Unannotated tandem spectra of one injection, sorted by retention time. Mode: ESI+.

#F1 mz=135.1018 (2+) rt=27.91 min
72.7036 (31)
72.7180 (31)
72.7221 (33)
72.7429 (41)
72.8100 (30)
73.0657 (100)
75.8493 (41)
79.1825 (35)
86.5438 (34)
86.5497 (31)

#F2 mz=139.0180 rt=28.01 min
56.9659 (100)
72.6018 (37)
72.6421 (38)
75.7693 (35)
79.0984 (38)
86.4549 (33)
90.4809 (36)
94.9307 (35)
107.8705 (38)
121.7787 (31)

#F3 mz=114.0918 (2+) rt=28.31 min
69.0707 (6)
75.4670 (1)
75.5748 (1)
78.8483 (2)
79.0547 (8)
96.0812 (5)
107.8699 (2)
114.0917 (100)
121.7739 (1)
132.6121 (2)

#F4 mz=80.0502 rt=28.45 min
53.0394 (2)
80.0502 (100)

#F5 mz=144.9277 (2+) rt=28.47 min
62.9300 (40)
74.9223 (7)
78.1739 (7)
78.2197 (8)
81.7337 (7)
85.4171 (7)
85.4902 (9)
96.2167 (8)
121.9662 (100)
144.9278 (66)

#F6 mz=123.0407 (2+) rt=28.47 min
58.9360 (11)
72.2254 (11)
75.3330 (11)
77.9419 (11)
78.6451 (11)
80.0501 (19)
82.0145 (14)
100.0249 (100)
107.8767 (11)
118.0353 (34)

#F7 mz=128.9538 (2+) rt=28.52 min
62.9827 (23)
75.4572 (3)
75.4890 (3)
75.6366 (3)
77.9352 (3)
78.8554 (3)
82.3977 (3)
86.3565 (4)
121.7730 (3)
128.9538 (100)

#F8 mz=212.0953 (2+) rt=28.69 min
58.0660 (5)
59.0500 (1)
72.0815 (4)
88.0766 (1)
90.0920 (2)
123.0114 (3)
168.0690 (1)
212.0952 (100)

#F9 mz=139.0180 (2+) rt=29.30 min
56.9658 (100)
58.9365 (28)
69.5163 (27)
75.6151 (39)
78.8464 (31)
78.9359 (27)
78.9414 (31)
90.3159 (30)
94.6081 (32)
107.8803 (29)

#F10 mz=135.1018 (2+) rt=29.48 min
72.4799 (42)
73.0656 (100)
75.5641 (34)
75.5752 (38)
75.5994 (30)
78.8942 (37)
78.9156 (30)
78.9203 (48)
82.4649 (38)
154.5538 (31)

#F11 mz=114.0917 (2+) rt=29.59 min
68.0503 (1)
69.0707 (7)
72.4110 (1)
75.5225 (1)
78.8248 (1)
78.8910 (1)
79.0025 (1)
79.0550 (7)
96.0812 (6)
114.0917 (100)

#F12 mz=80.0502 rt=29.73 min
53.0396 (1)
80.0502 (100)

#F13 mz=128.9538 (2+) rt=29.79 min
62.9826 (25)
72.4564 (3)
72.5002 (3)
75.5477 (3)
78.8934 (3)
78.9436 (3)
78.9934 (2)
86.2794 (2)
96.2217 (2)
128.9537 (100)

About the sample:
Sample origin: Homo sapiens
Mass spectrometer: Thermo Q Exactive HF hybrid Orbitrap
Clinical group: not peanut allergic (tolerant)
Time: infancy
Material: feces
Sample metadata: chromatography: HILIC; SeQuant ZIC-pHILIC (150 x 2.1 mm,5um); allergic infant: Tolerant infant
Dataset: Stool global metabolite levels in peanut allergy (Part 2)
